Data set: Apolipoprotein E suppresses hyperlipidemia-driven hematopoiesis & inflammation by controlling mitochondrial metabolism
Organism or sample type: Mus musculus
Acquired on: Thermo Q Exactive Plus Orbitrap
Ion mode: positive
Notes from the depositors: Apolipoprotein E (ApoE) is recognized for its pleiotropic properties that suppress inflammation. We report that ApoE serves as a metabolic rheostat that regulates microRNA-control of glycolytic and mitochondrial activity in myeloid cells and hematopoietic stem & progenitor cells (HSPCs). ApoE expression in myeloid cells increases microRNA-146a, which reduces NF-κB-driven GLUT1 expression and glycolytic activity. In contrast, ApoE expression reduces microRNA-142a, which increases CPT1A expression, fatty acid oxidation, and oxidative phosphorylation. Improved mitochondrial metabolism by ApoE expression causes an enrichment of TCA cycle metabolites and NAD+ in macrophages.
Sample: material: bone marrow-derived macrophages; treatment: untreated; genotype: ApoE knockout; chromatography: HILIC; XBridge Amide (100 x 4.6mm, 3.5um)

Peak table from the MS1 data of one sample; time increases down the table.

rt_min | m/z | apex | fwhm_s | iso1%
14.95 | 446.1351 | 6.6e4 | 31 | -
14.95 | 84.0573 | 6.5e4 | 31 | -
14.95 | 695.0761 | 6.2e4 | 12 | -
14.95 | 679.1022 | 6.1e4 | 10 | -
14.95 | 252.1441 | 6.1e4 | 17 | -
14.95 | 147.1257 | 5.8e4 | 14 | -
14.95 | 170.0926 | 4.8e4 | 27 | -
14.95 | 346.0714 | 3.7e4 | 12 | -
14.95 | 318.1294 | 3.2e4 | 8 | -
14.98 | 148.1098 | 5.0e5 | 20 | 9
14.98 | 68.1279 | 3.7e5 | 10 | -
14.98 | 68.1268 | 1.9e5 | 10 | -
14.98 | 657.1227 | 1.6e5 | 15 | -
14.98 | 759.2623 | 1.5e5 | 10 | 42
14.98 | 307.0831 | 1.0e5 | 13 | -
14.98 | 389.2388 | 4.8e4 | 8 | -
14.98 | 277.1046 | 4.6e4 | 88 | -
14.98 | 171.1326 | 3.3e4 | 8 | -
14.98 | 102.0662 | 3.3e4 | 19 | -
14.98 | 212.1280 | 3.3e4 | 55 | -
14.98 | 258.1103 | 3.3e4 | 31 | -
15.00 | 147.1076 | 4.9e5 | 14 | -
15.00 | 673.0960 | 9.3e4 | 12 | -
15.00 | 669.0771 | 8.0e4 | 12 | -
15.00 | 781.2424 | 4.3e4 | 8 | -
15.03 | 84.0808 | 8.1e5 | 24 | 4
15.03 | 147.1066 | 5.2e5 | 15 | -
15.03 | 147.1189 | 4.2e5 | 22 | -
15.03 | 369.2491 | 3.0e5 | 17 | 17
15.03 | 130.0916 | 9.1e4 | 20 | -
15.03 | 293.2181 | 4.8e4 | 13 | -
15.03 | 120.0808 | 3.9e4 | 14 | -
15.06 | 123.0553 | 7.8e5 | 15 | -
15.06 | 286.1072 | 9.0e4 | 32 | -
15.06 | 288.1318 | 8.5e4 | 24 | -
15.06 | 147.1327 | 7.0e4 | 20 | -
15.06 | 162.1257 | 5.9e4 | 17 | -
15.06 | 101.1073 | 5.2e4 | 19 | -
15.06 | 147.0946 | 3.7e4 | 17 | -
15.06 | 267.0625 | 3.1e4 | 19 | -
15.06 | 321.1306 | 3.0e4 | 76 | -
15.09 | 144.1020 | 7.1e5 | 20 | 8
15.09 | 207.0506 | 1.7e5 | 19 | -
15.09 | 245.0807 | 1.4e5 | 29 | -
15.09 | 337.8988 | 6.6e4 | 12 | -
15.09 | 119.1179 | 6.1e4 | 24 | -
15.09 | 354.9252 | 5.4e4 | 10 | -
15.09 | 199.0841 | 4.9e4 | 12 | -
15.12 | 191.0765 | 4.5e5 | 27 | 8
15.12 | 169.0945 | 8.7e4 | 22 | -
15.12 | 359.1633 | 6.3e4 | 14 | -
15.12 | 161.1231 | 6.0e4 | 19 | -
15.12 | 408.2334 | 5.4e4 | 14 | -
15.12 | 545.9587 | 3.6e4 | 39 | -
15.12 | 289.0530 | 3.6e4 | 9 | -
15.12 | 103.0865 | 3.5e4 | 8 | -
15.14 | 183.1101 | 8.1e4 | 14 | -
15.14 | 249.0352 | 3.0e4 | 36 | -
15.17 | 83.0630 | 5.2e4 | 12 | -
15.17 | 64.0178 | 4.8e4 | 12 | -
15.17 | 201.9642 | 4.5e4 | 142 | -
15.17 | 105.9956 | 3.4e4 | 60 | -
15.17 | 165.0134 | 3.1e4 | 94 | -
15.23 | 265.0092 | 4.3e4 | 20 | -
15.23 | 251.0851 | 3.0e4 | 34 | -
15.26 | 775.2097 | 3.7e5 | 10 | 33
15.26 | 163.1075 | 5.7e4 | 29 | -
15.26 | 284.9723 | 3.1e4 | 47 | -
15.29 | 797.1909 | 6.8e4 | 10 | -
15.32 | 502.0020 | 3.6e5 | 15 | 10
15.32 | 506.9578 | 9.6e4 | 14 | -
15.32 | 484.9754 | 8.9e4 | 14 | -
15.34 | 346.0715 | 2.9e4 | 43 | -
15.37 | 309.1727 | 4.5e4 | 16 | -
15.40 | 347.1211 | 1.4e5 | 17 | -
15.43 | 74.0601 | 8.4e5 | 198 | -
15.43 | 331.1472 | 3.5e5 | 19 | 13
15.43 | 353.1288 | 5.2e4 | 19 | -
15.43 | 369.1031 | 3.8e4 | 17 | -
15.43 | 291.1547 | 3.3e4 | 10 | -
15.52 | 175.1438 | 5.9e5 | 7 | -
15.57 | 223.0084 | 3.5e4 | 135 | -
15.60 | 83.0577 | 5.0e4 | 35 | -
15.66 | 147.1081 | 4.3e4 | 9 | -
15.69 | 142.9481 | 4.8e4 | 190 | -
15.78 | 483.9915 | 9.3e4 | 19 | -
16.07 | 206.1519 | 1.9e5 | 26 | 25
16.13 | 523.9979 | 8.3e4 | 21 | -
16.21 | 83.0581 | 4.9e4 | 68 | -
16.24 | 310.1870 | 4.4e4 | 27 | -
16.48 | 230.1863 | 5.7e4 | 20 | -
16.63 | 277.1756 | 4.8e4 | 25 | -
16.66 | 325.1604 | 2.8e5 | 23 | 17
16.75 | 627.1997 | 4.6e4 | 11 | -
16.87 | 434.8916 | 6.2e4 | 13 | -
16.93 | 248.1968 | 3.4e4 | 21 | -
17.46 | 487.2132 | 4.1e4 | 16 | -
17.64 | 828.0874 | 8.5e4 | 9 | -
17.64 | 828.4213 | 5.6e4 | 7 | -
17.64 | 376.1012 | 3.2e4 | 29 | -
17.67 | 827.9200 | 5.6e4 | 9 | 107
17.96 | 74.0965 | 6.0e5 | 308 | -
